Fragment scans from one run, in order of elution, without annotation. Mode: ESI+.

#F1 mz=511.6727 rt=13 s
(99.0438 1)
(119.0157 1)
(126.0599 2)
(138.0531 11)
(138.1178 1)
(144.0688 4)
(168.0643 3)
(170.0895 2)
(171.0325 2)
(174.0517 2)
(177.0577 1)
(185.0286 1)
(187.0677 2)
(197.0269 2)
(204.0854 3)
(245.0446 1)
(263.0606 4)
(286.0752 2)
(305.0794 1)
(331.1060 3)
(347.0982 6)
(349.1080 2)
(354.0831 1)
(365.1058 100)
(365.1873 2)
(366.1114 11)
(367.1079 5)
(376.1113 1)

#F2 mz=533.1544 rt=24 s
(97.0278 2)
(182.0319 17)
(191.0385 35)
(200.0442 24)
(201.0057 3)
(219.0142 2)
(242.0556 3)
(243.0175 2)
(251.0581 2)
(261.0282 6)
(263.0613 18)
(272.0649 33)
(274.0626 2)
(279.0376 9)
(281.0694 18)
(302.0739 2)
(321.0479 13)
(323.0788 4)
(332.0891 3)
(344.0848 11)
(353.0914 43)
(354.0932 4)
(362.0967 100)
(363.0636 4)
(363.1021 6)
(364.0989 2)
(381.0720 6)
(423.0842 2)

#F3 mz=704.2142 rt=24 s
(145.0494 4)
(163.0601 11)
(164.0641 1)
(263.0604 1)
(272.0655 3)
(281.0703 1)
(325.1137 5)
(343.1231 1)
(353.0916 4)
(362.0963 31)
(363.1008 2)
(365.1051 100)
(366.1086 6)

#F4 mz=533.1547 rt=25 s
(152.0198 2)
(170.0327 3)
(173.0262 2)
(182.0333 22)
(191.0386 56)
(192.0411 3)
(200.0426 29)
(201.0098 4)
(209.0515 3)
(227.0476 2)
(242.0597 4)
(261.0265 9)
(263.0601 30)
(272.0653 59)
(279.0374 10)
(281.0706 29)
(302.0811 2)
(321.0524 12)
(322.0554 2)
(323.0804 3)
(332.0854 7)
(333.0496 3)
(344.0864 9)
(353.0917 38)
(354.0975 3)
(362.0964 100)
(363.0975 8)
(381.0704 5)

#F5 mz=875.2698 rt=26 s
(272.0639 2)
(281.0711 1)
(353.0898 5)
(362.0964 100)
(363.0988 9)
(364.0917 3)
(533.1522 10)
(533.6573 5)
(534.1600 2)

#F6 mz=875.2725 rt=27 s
(272.0677 1)
(353.0891 4)
(362.0967 100)
(363.0988 8)
(364.0952 2)
(533.1535 12)
(533.6537 5)
(534.1555 3)

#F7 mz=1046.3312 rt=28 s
(163.0601 4)
(272.0678 1)
(325.1113 8)
(326.1110 1)
(343.1225 4)
(360.1484 1)
(362.0957 100)
(363.0995 7)
(364.0909 3)
(365.1068 18)
(366.1107 3)
(533.1556 45)
(533.6554 20)
(534.1558 5)
(534.6542 2)
(535.1599 2)

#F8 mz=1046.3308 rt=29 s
(145.0483 1)
(163.0612 4)
(325.1111 4)
(326.1163 1)
(343.1237 3)
(360.1451 3)
(362.0971 100)
(363.1005 10)
(364.1002 2)
(365.1048 15)
(366.1115 2)
(533.1558 38)
(533.6547 16)
(534.1590 5)
(534.6578 2)
(535.1572 2)
(704.2100 1)

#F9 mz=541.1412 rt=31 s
(85.0309 6)
(97.0307 16)
(127.0370 9)
(128.0418 5)
(145.0495 12)
(146.0482 7)
(158.9744 6)
(163.0588 14)
(182.0817 5)
(198.9658 7)
(216.9834 7)
(234.9868 10)
(239.0285 6)
(253.0302 5)
(277.0016 100)
(289.0001 12)
(289.0525 7)
(295.0182 13)
(319.0097 9)
(337.0244 19)
(349.0250 6)
(365.1113 10)
(367.0308 6)
(371.0844 5)
(379.0255 14)
(397.0448 38)
(399.0547 6)
(456.0446 8)

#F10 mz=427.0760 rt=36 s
(110.9704 7)
(138.0561 6)
(143.0038 13)
(158.9945 10)
(167.0234 7)
(170.9960 20)
(177.0062 10)
(185.0159 8)
(189.0060 14)
(191.0408 6)
(195.0176 7)
(201.0116 11)
(203.0248 6)
(213.0025 5)
(219.0213 16)
(231.0206 12)
(238.0327 5)
(255.0422 5)
(261.0268 38)
(262.0284 9)
(265.0559 5)
(272.0706 6)
(279.0388 100)
(280.0434 10)
(281.0542 5)
(297.0519 6)
(321.0535 6)
(365.0950 7)

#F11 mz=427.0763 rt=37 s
(108.0163 9)
(143.0041 17)
(144.9756 7)
(146.9980 7)
(152.9834 7)
(158.0056 7)
(170.9947 20)
(174.0305 7)
(177.0063 11)
(179.0237 13)
(185.0129 15)
(189.0066 35)
(189.0336 8)
(194.9980 10)
(200.0397 9)
(201.0089 17)
(207.0185 13)
(212.0108 7)
(237.0305 27)
(238.9932 7)
(240.0589 8)
(242.0502 7)
(261.0310 73)
(279.0368 100)
(280.0446 17)
(297.0472 15)
(321.0485 7)
(365.1084 9)

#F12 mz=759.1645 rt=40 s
(200.0460 4)
(204.0880 4)
(261.0280 29)
(279.0401 48)
(280.0469 6)
(283.0494 5)
(321.0502 51)
(322.0717 9)
(355.9901 4)
(365.1033 7)
(378.0110 5)
(417.0438 23)
(418.0493 6)
(419.0405 13)
(427.8708 4)
(435.0567 27)
(437.0543 10)
(476.4790 5)
(483.1022 100)
(483.7613 4)
(484.1043 6)
(485.1082 7)
(511.5746 5)
(556.1854 4)
(603.1481 48)
(604.1378 10)
(645.0070 4)
(713.1434 4)

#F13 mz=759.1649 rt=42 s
(195.0131 6)
(231.0224 7)
(255.0221 6)
(261.0277 33)
(279.0395 49)
(297.0461 7)
(321.0458 87)
(322.0575 13)
(337.0006 7)
(359.0634 6)
(362.0972 10)
(365.1103 9)
(381.0794 8)
(393.0667 7)
(399.0409 6)
(417.0443 37)
(419.0450 14)
(435.0597 67)
(437.0594 17)
(453.5532 8)
(463.0222 7)
(483.1020 100)
(483.1826 8)
(484.1067 18)
(543.1241 11)
(579.0851 6)
(603.1469 23)
(604.1487 8)

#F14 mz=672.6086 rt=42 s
(182.0332 9)
(191.0364 35)
(200.0457 10)
(201.0073 4)
(251.0570 6)
(261.0305 4)
(263.0551 11)
(272.0690 45)
(274.0663 5)
(279.0376 9)
(281.0681 9)
(291.0482 5)
(309.0563 4)
(321.0584 13)
(335.0928 5)
(344.0870 15)
(353.0898 24)
(354.0961 8)
(362.0981 100)
(363.0953 17)
(364.0935 12)
(372.0278 4)
(409.4879 4)
(463.0349 4)
(483.0973 5)
(490.9904 6)
(510.0703 4)
(622.0165 7)

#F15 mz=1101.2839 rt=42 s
(245.0545 8)
(279.0417 7)
(325.1185 10)
(362.1002 13)
(365.1002 24)
(366.1048 11)
(367.1078 9)
(417.0807 7)
(419.0362 8)
(419.0804 7)
(435.0580 37)
(483.1058 32)
(484.0919 11)
(529.0596 8)
(543.1320 11)
(603.1506 100)
(604.1478 21)
(605.1543 10)
(639.5635 7)
(644.6463 8)
(663.1799 11)
(710.0679 7)
(749.2372 6)
(759.1689 64)
(760.1677 20)
(761.1637 12)
(924.9966 8)
(1054.5864 6)

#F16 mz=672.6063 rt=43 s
(91.1026 6)
(162.0402 7)
(167.0318 5)
(182.0342 12)
(191.0383 7)
(200.0440 21)
(201.0311 5)
(263.0628 25)
(272.0677 43)
(273.0589 6)
(273.0786 6)
(279.0411 8)
(281.0694 32)
(293.0765 7)
(312.0445 7)
(321.0496 21)
(322.0493 7)
(336.2029 5)
(353.0930 26)
(353.1494 5)
(356.2233 5)
(362.0966 100)
(363.0771 7)
(366.1006 5)
(394.0769 5)
(483.1024 7)
(622.0367 9)
(623.0400 9)

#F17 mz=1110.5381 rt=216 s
(120.0775 7)
(183.1468 22)
(189.1234 8)
(211.1437 21)
(286.1731 100)
(287.1747 22)
(288.1830 8)
(365.2196 6)
(402.2427 5)
(644.0082 7)
(718.8127 6)
(727.0825 5)
(731.2762 6)
(768.8212 7)
(907.7186 8)
(951.6491 5)
(985.9467 6)
(990.9683 5)
(1009.9910 12)
(1010.0776 7)
(1014.0393 6)
(1022.5455 8)
(1039.5056 7)
(1058.3523 7)
(1063.2683 5)
(1080.2943 10)

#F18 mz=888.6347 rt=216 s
(120.0811 15)
(183.1503 37)
(189.1227 10)
(211.1466 17)
(219.1126 25)
(231.1096 7)
(238.1228 6)
(240.1353 12)
(259.0871 7)
(268.1622 7)
(286.1755 100)
(294.1442 7)
(330.1400 8)
(409.7320 9)
(477.1953 7)
(513.7557 7)
(513.9943 8)
(552.2457 7)
(622.0377 7)
(680.3103 7)
(732.1182 6)
(753.9028 9)
(779.9100 8)
(824.8752 6)
(831.3977 6)
(831.5890 7)
(831.9791 7)
(863.6975 7)

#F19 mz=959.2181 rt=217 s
(143.1155 3)
(183.1489 19)
(189.1240 7)
(190.1292 2)
(211.1432 26)
(227.1140 2)
(286.1762 100)
(287.1795 17)
(302.1687 2)
(385.2463 8)
(401.2411 3)
(715.9943 2)
(729.3636 2)
(740.3760 2)
(762.8534 2)
(787.8659 4)
(788.1086 4)
(801.3895 2)
(825.8987 2)
(826.1439 3)
(830.1353 2)
(830.3922 2)
(858.4083 11)
(858.6528 2)
(858.9044 8)
(887.9109 3)
(888.4236 2)
(911.9391 2)

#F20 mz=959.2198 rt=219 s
(86.0946 2)
(143.1154 4)
(171.1108 4)
(183.1494 24)
(184.1536 4)
(189.1262 10)
(211.1442 27)
(212.1485 7)
(286.1767 100)
(287.1783 14)
(288.1740 3)
(385.2426 7)
(729.3412 3)
(788.1099 3)
(801.3777 3)
(825.8750 3)
(826.3447 2)
(830.1384 3)
(830.3950 3)
(858.3970 5)
(858.6421 2)
(858.9007 4)
(859.4028 3)
(863.6566 3)
(888.4396 2)
(902.4106 3)

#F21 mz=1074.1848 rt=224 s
(168.0729 3)
(183.1472 25)
(184.1514 4)
(189.1262 7)
(211.1435 18)
(227.0629 2)
(244.0856 2)
(286.1754 100)
(287.1771 15)
(310.2146 2)
(315.1271 3)
(385.2439 5)
(386.2506 4)
(569.8035 2)
(611.2860 3)
(845.3788 8)
(845.7099 4)
(845.7736 2)
(932.3914 2)
(939.7596 4)
(940.1107 2)
(940.4348 6)
(945.7703 2)
(946.1033 5)
(978.8041 6)
(979.1229 5)
(979.4626 6)
(1068.8472 2)

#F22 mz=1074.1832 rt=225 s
(117.0691 7)
(183.1498 16)
(189.1244 8)
(197.1269 3)
(204.0836 7)
(211.1447 20)
(244.0917 9)
(252.1339 4)
(284.1606 3)
(286.1749 100)
(287.1796 20)
(356.2307 5)
(385.2451 10)
(401.2411 4)
(551.7512 4)
(610.3281 4)
(686.3962 3)
(812.3480 5)
(840.8518 3)
(845.7055 5)
(884.7599 4)
(896.3879 7)
(940.0806 4)
(978.7948 4)
(979.1015 4)
(979.1377 5)
(979.8279 3)
(980.1295 4)

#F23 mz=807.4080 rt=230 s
(133.0544 7)
(133.9829 7)
(159.1183 7)
(183.1473 38)
(184.1508 9)
(187.1037 11)
(211.1436 25)
(227.1002 7)
(254.1113 7)
(255.1712 6)
(256.1289 6)
(286.1765 100)
(287.1761 16)
(301.1115 7)
(302.1428 9)
(333.0591 7)
(358.1390 7)
(428.1839 6)
(516.2891 6)
(548.9297 6)
(566.2377 7)
(622.0550 17)
(644.0057 6)
(658.2813 7)
(681.3406 6)
(753.3316 7)
(786.0613 6)
(802.1296 7)

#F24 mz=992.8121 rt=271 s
(136.0737 33)
(169.1335 64)
(197.1268 100)
(205.1213 29)
(211.1455 39)
(230.1160 39)
(252.1091 30)
(280.1635 43)
(298.1735 56)
(315.1992 23)
(325.1889 46)
(408.2215 27)
(424.2492 25)
(448.2351 33)
(495.2933 57)
(509.3024 26)
(538.8340 23)
(572.3303 35)
(577.3068 24)
(603.3379 26)
(603.8439 41)
(608.3714 32)
(658.3711 26)
(721.4512 24)
(729.4044 41)
(862.4841 32)
(863.4958 27)
(933.5179 24)

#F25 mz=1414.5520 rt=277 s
(183.1488 60)
(184.1517 11)
(185.1646 27)
(211.1445 68)
(213.1596 60)
(226.1191 23)
(310.2118 100)
(311.2141 15)
(354.1758 38)
(355.1796 10)
(395.3021 22)
(423.2958 35)
(424.3021 12)
(453.2449 40)
(552.3146 43)
(663.3856 11)
(682.8752 13)
(762.4426 17)
(785.4427 12)
(862.4744 13)
(863.4844 10)
(893.5136 11)
(894.0278 11)
(1143.6533 13)
(1361.0109 18)
(1361.2604 14)
(1361.5063 23)
(1414.5546 66)

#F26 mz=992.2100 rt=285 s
(101.0689 7)
(115.0853 6)
(183.1520 8)
(200.1451 6)
(211.1400 13)
(212.1345 7)
(226.1180 46)
(230.1157 9)
(248.1247 12)
(323.1679 7)
(327.1656 9)
(345.1780 100)
(346.1794 18)
(394.4181 6)
(408.2560 14)
(436.2487 14)
(452.2873 10)
(453.2371 10)
(470.2373 11)
(572.3174 7)
(624.3225 7)
(697.3714 14)
(750.3651 8)
(774.4526 6)
(780.4247 13)
(781.4347 7)
(835.4379 10)
(854.4990 7)

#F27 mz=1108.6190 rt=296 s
(183.1483 8)
(197.1439 4)
(211.1441 5)
(226.1192 57)
(226.1530 7)
(227.1172 9)
(230.1105 6)
(257.1193 8)
(323.1801 8)
(327.1619 7)
(328.1546 6)
(345.1767 100)
(346.1818 22)
(347.1840 4)
(408.2630 9)
(436.2557 36)
(437.2583 11)
(470.2586 4)
(535.3318 6)
(555.3162 8)
(556.3156 5)
(598.3028 7)
(662.4190 6)
(697.3627 7)
(780.4253 22)
(781.4166 11)
(893.4962 5)
(1016.5657 5)

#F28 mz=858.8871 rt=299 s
(110.0723 46)
(115.0875 19)
(129.1049 14)
(183.1098 12)
(183.1496 48)
(185.0946 13)
(197.1307 24)
(198.1238 27)
(211.1434 30)
(212.1475 14)
(226.1183 100)
(226.1557 15)
(245.1255 13)
(308.1844 11)
(309.1707 12)
(323.1781 23)
(325.1849 21)
(327.1711 17)
(354.1754 33)
(507.2235 23)
(511.2797 14)
(533.3159 12)
(565.3160 11)
(578.2795 12)
(624.3633 25)
(691.3723 12)
(729.7617 15)
(730.0858 13)

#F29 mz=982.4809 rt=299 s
(110.0698 21)
(115.0846 23)
(169.1333 21)
(183.1494 95)
(198.1243 74)
(211.1447 64)
(212.1403 23)
(226.1179 100)
(227.1095 23)
(323.1739 76)
(325.1888 23)
(327.1636 35)
(354.1712 44)
(408.2599 23)
(426.2355 29)
(436.2542 42)
(437.2575 23)
(438.2576 25)
(453.2422 23)
(487.2360 27)
(572.3230 21)
(598.3043 21)
(624.3666 36)
(625.3696 33)
(692.3881 26)
(697.3746 26)
(729.4017 26)
(946.5543 21)

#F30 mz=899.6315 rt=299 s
(101.0716 20)
(110.0695 14)
(136.0756 15)
(168.0670 15)
(169.0979 12)
(169.1347 15)
(181.0938 13)
(183.1492 48)
(184.1505 17)
(198.1244 17)
(200.1373 14)
(211.1429 39)
(226.1166 100)
(227.1200 20)
(244.1633 19)
(245.1315 16)
(274.0886 13)
(309.1529 23)
(323.1703 13)
(339.2022 20)
(356.2254 12)
(367.2308 12)
(436.2478 24)
(453.2461 15)
(465.2122 17)
(469.2789 23)
(470.2364 13)
(507.2272 17)

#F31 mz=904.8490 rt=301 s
(115.0851 22)
(138.0534 32)
(183.1497 68)
(197.1295 21)
(198.1228 27)
(204.0871 14)
(211.1430 37)
(212.1431 16)
(226.1180 100)
(227.1217 16)
(233.1296 15)
(245.1262 16)
(323.1690 39)
(327.1660 16)
(339.2017 13)
(340.1616 17)
(354.1814 16)
(436.2571 27)
(470.2379 13)
(493.2736 14)
(507.2243 22)
(511.2855 16)
(578.3140 13)
(598.3049 15)
(624.3669 26)
(697.3722 14)
(729.4052 13)
(873.5462 15)

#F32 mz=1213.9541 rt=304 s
(86.0948 20)
(136.0748 13)
(138.0535 29)
(183.1495 40)
(197.1274 14)
(203.1194 14)
(211.1455 13)
(212.1440 13)
(217.1294 23)
(226.1171 100)
(268.1671 36)
(305.1597 12)
(323.1683 35)
(328.2018 16)
(339.1943 15)
(355.1770 21)
(366.1463 15)
(367.2305 19)
(427.2402 13)
(436.2675 24)
(550.3023 14)
(598.3170 21)
(624.3666 18)
(729.4000 12)
(862.4744 14)
(960.0287 12)
(1059.6084 12)
(1060.6294 13)

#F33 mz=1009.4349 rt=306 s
(136.0782 8)
(169.0988 9)
(169.1315 10)
(183.1483 39)
(198.1213 29)
(211.1441 33)
(226.1172 100)
(226.1526 14)
(227.1223 21)
(245.1348 12)
(268.1630 12)
(282.1830 12)
(323.1724 32)
(327.1682 9)
(341.1762 13)
(342.1827 9)
(425.2495 9)
(436.2553 18)
(437.2543 10)
(448.2279 8)
(453.2459 11)
(473.2375 9)
(487.2866 9)
(507.2312 11)
(511.2843 13)
(552.3140 10)
(598.3032 14)
(624.3723 12)

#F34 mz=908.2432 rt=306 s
(101.0716 18)
(110.0703 11)
(120.0774 12)
(129.1012 11)
(136.0741 16)
(169.1330 16)
(183.1488 52)
(197.1284 16)
(198.1222 25)
(211.1424 58)
(212.1428 18)
(217.1361 13)
(226.1174 100)
(226.1558 17)
(227.1183 14)
(233.1311 15)
(252.1085 10)
(261.1223 12)
(308.1951 14)
(323.1745 20)
(324.2228 11)
(327.1635 14)
(339.2016 11)
(354.1779 15)
(410.2404 13)
(436.2579 23)
(507.2219 16)
(624.3719 15)

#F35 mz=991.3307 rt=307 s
(129.1019 14)
(169.1322 13)
(183.1486 45)
(198.1228 16)
(211.1432 36)
(217.1325 11)
(226.1176 100)
(226.1539 14)
(228.1329 11)
(245.1297 14)
(309.1537 14)
(323.1730 20)
(324.2259 13)
(325.1860 12)
(327.1646 18)
(339.1995 16)
(354.1766 21)
(436.2541 23)
(453.2462 15)
(470.2444 15)
(511.2872 16)
(552.3140 11)
(598.3038 14)
(624.3756 18)
(640.3777 18)
(640.8777 12)
(697.3713 12)
(862.4812 12)

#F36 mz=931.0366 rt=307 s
(110.0711 37)
(115.0869 12)
(120.0794 11)
(169.1308 18)
(183.1482 52)
(197.1279 12)
(198.1270 15)
(203.1205 14)
(211.1437 29)
(212.1466 17)
(217.1322 14)
(226.1179 100)
(226.1523 12)
(227.1215 21)
(230.1104 11)
(261.1241 15)
(323.1721 21)
(327.1632 11)
(354.1792 16)
(436.2598 21)
(453.2514 22)
(464.2231 13)
(493.2631 10)
(507.2209 10)
(509.3085 11)
(578.3166 11)
(624.3731 15)
(663.4023 10)

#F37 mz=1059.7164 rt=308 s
(115.0854 16)
(136.0761 13)
(155.1187 23)
(169.1326 22)
(183.1493 48)
(197.1291 23)
(198.1248 16)
(203.1214 40)
(211.1440 41)
(217.1293 13)
(226.1181 100)
(295.1796 15)
(323.1720 19)
(327.1650 21)
(339.2001 15)
(354.1787 22)
(410.2413 11)
(422.2469 14)
(436.2531 19)
(466.2482 14)
(470.2379 12)
(511.2842 20)
(552.3174 11)
(598.2980 13)
(624.3687 16)
(697.3687 12)
(889.5292 13)
(905.4858 14)

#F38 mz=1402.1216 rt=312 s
(183.1457 19)
(198.1212 20)
(203.1230 20)
(211.1454 31)
(226.1177 100)
(227.1195 15)
(231.1166 16)
(257.1222 21)
(310.2125 27)
(323.1724 35)
(327.1661 28)
(339.2015 23)
(388.1604 26)
(408.2556 15)
(410.2413 15)
(436.2543 29)
(438.3048 20)
(440.2502 14)
(470.2499 22)
(511.2883 15)
(540.3248 17)
(570.3098 15)
(598.3041 21)
(624.3776 23)
(697.3688 20)
(1143.6449 14)
(1283.0497 14)
(1283.7224 14)

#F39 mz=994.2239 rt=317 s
(110.0717 14)
(115.0861 32)
(129.1039 17)
(169.1349 19)
(182.1295 13)
(183.1501 28)
(198.1227 31)
(211.1421 35)
(226.1175 100)
(226.1511 18)
(227.1011 21)
(245.1329 20)
(268.1660 29)
(280.1638 17)
(282.1804 14)
(295.1778 14)
(323.1718 23)
(327.1778 15)
(340.1704 14)
(354.1793 22)
(408.2582 19)
(436.2490 29)
(511.2838 22)
(572.3214 15)
(572.8171 14)
(598.3038 13)
(624.3622 15)
(906.5059 13)

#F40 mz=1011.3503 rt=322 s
(101.0698 11)
(116.0887 11)
(169.1370 16)
(183.1495 47)
(198.1242 18)
(199.1118 11)
(211.1451 22)
(226.1188 100)
(227.1013 14)
(227.1243 15)
(242.1474 16)
(268.1638 22)
(282.1815 18)
(324.2320 18)
(339.1964 11)
(410.2363 14)
(453.2392 17)
(473.2379 15)
(507.2365 13)
(550.3022 13)
(566.3286 14)
(570.2893 11)
(598.3006 14)
(776.4883 12)
(777.4691 12)
(804.4364 13)
(862.4768 11)
(863.4784 17)

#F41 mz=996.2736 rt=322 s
(101.0725 22)
(115.0847 28)
(136.0777 23)
(169.1308 21)
(183.1491 59)
(198.1254 50)
(200.1480 14)
(211.1417 40)
(226.1183 100)
(227.1219 29)
(261.1248 14)
(268.1674 19)
(294.1848 17)
(309.1545 16)
(318.1423 15)
(323.1740 37)
(327.1673 15)
(340.1662 15)
(354.1735 14)
(410.2340 17)
(422.2332 15)
(453.2365 20)
(473.2365 18)
(566.3231 17)
(598.3110 18)
(615.3603 15)
(624.3776 14)
(862.4940 20)

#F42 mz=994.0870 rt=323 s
(169.1304 10)
(183.1458 22)
(184.1530 17)
(203.1168 11)
(226.1192 100)
(227.1166 14)
(228.1286 10)
(245.1267 12)
(252.1122 17)
(268.1655 17)
(309.1513 12)
(323.1727 21)
(339.2078 14)
(340.1579 11)
(408.2515 12)
(436.2587 12)
(437.2130 17)
(440.2599 10)
(453.2473 21)
(465.2219 11)
(493.2684 10)
(566.3216 21)
(598.3096 16)
(636.2947 13)
(661.3648 12)
(666.3654 13)
(698.3648 15)
(776.4707 15)

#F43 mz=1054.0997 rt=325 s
(84.0792 20)
(169.1359 23)
(183.1521 28)
(197.1276 17)
(203.1195 18)
(205.1174 13)
(211.1452 16)
(212.1470 18)
(226.1179 100)
(227.1202 18)
(257.1363 13)
(268.1701 13)
(282.1876 13)
(323.1705 37)
(324.1739 18)
(337.1414 13)
(354.1735 20)
(363.1650 13)
(448.2321 17)
(452.2929 14)
(493.2782 14)
(624.3649 15)
(719.4003 16)
(721.4287 13)
(777.4230 18)
(836.5412 16)
(862.4778 14)
(946.5408 16)

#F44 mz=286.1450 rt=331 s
(96.9951 5)
(105.0351 4)
(106.9845 6)
(109.1040 13)
(112.9902 4)
(115.0509 9)
(115.9589 6)
(130.9997 4)
(132.0050 4)
(134.0099 4)
(135.0460 22)
(143.0508 17)
(149.0134 5)
(167.0021 5)
(171.0460 15)
(172.0473 4)
(173.0548 9)
(174.9902 4)
(179.0895 5)
(195.9448 9)
(201.0539 100)
(202.0572 7)
(218.9673 6)
(221.0282 5)
(225.0278 4)
(233.0750 5)
(257.1379 5)
(286.1420 10)

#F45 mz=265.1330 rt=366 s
(121.0975 4)
(142.0707 3)
(188.0567 3)
(193.0684 4)
(198.9348 4)
(211.0979 23)
(212.0317 4)
(212.1026 11)
(229.1099 50)
(247.1216 57)
(248.1227 12)
(265.1313 100)

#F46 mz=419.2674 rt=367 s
(121.0651 2)
(165.0437 2)
(166.9513 2)
(167.0253 2)
(170.9837 2)
(189.0166 2)
(205.0422 2)
(211.1010 14)
(212.1004 2)
(216.9845 2)
(229.1113 22)
(229.1494 2)
(230.1096 3)
(233.0061 2)
(233.0399 2)
(243.0893 2)
(247.0594 3)
(247.1239 47)
(247.1684 2)
(248.1253 7)
(265.1328 100)
(266.1357 3)
(267.1359 3)
(283.1409 6)
(340.2190 2)
(364.1964 2)
(371.2467 2)
(401.2526 3)

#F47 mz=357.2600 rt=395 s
(169.0122 6)
(195.0816 6)
(209.9528 7)
(230.8635 5)
(245.9345 6)
(247.1177 7)
(254.9223 9)
(257.9234 7)
(275.1550 6)
(280.9350 6)
(285.1773 6)
(294.1424 7)
(323.9405 5)
(333.9421 5)
(338.1894 6)
(341.9383 6)
(357.2592 100)

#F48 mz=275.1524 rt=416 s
(115.0050 2)
(131.9315 2)
(136.9298 2)
(140.0635 2)
(157.0551 4)
(160.0824 2)
(174.0754 2)
(189.1118 2)
(191.0973 2)
(202.8903 1)
(215.1027 1)
(217.0780 2)
(228.0332 1)
(229.1078 2)
(235.1808 2)
(239.1308 20)
(240.1361 4)
(246.8766 2)
(257.1400 31)
(258.1449 3)
(258.8094 2)
(272.8542 2)
(275.1535 100)

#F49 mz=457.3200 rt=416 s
(223.1495 1)
(239.1307 14)
(257.1422 29)
(258.1448 3)
(275.1527 100)
(275.3229 1)
(276.1558 9)
(277.1534 2)
(277.1859 5)
(278.1863 1)
(293.1626 51)
(294.1705 6)
(295.1657 1)
(311.1739 3)
(312.1749 2)
(457.3200 2)

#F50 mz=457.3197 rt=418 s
(239.1321 11)
(240.1375 1)
(241.1613 2)
(257.1410 26)
(258.1436 3)
(259.1391 1)
(275.1523 100)
(275.3288 1)
(276.1538 10)
(277.1525 2)
(277.1864 6)
(278.1858 2)
(283.1788 1)
(293.1628 40)
(294.1021 1)
(294.1661 6)
(311.1747 5)
(316.1765 1)
(457.3166 1)

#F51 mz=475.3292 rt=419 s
(110.0748 3)
(213.0078 4)
(233.1190 3)
(239.1311 28)
(255.0197 4)
(257.1400 21)
(271.0529 3)
(275.1516 100)
(276.1579 20)
(279.0345 5)
(283.8480 4)
(293.1640 58)
(294.1641 9)
(313.1775 3)
(337.2041 3)
(349.1828 3)
(352.7128 3)
(373.0519 4)
(375.0777 3)
(379.1091 3)
(405.0822 3)
(420.0864 4)
(427.2832 4)
(453.1014 4)
(473.2446 3)

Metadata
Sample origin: Homo sapiens
MS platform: maXis
Study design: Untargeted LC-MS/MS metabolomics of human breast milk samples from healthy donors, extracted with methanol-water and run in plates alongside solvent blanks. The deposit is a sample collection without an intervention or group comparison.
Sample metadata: extract: methanol-water (4:1); clinical group: healthy; material: breast milk; method: positive ESI, C18 RP-UPLC, maXis Impact, 5 uL injection
Keywords: breast milk, GNPS, SEED CMI
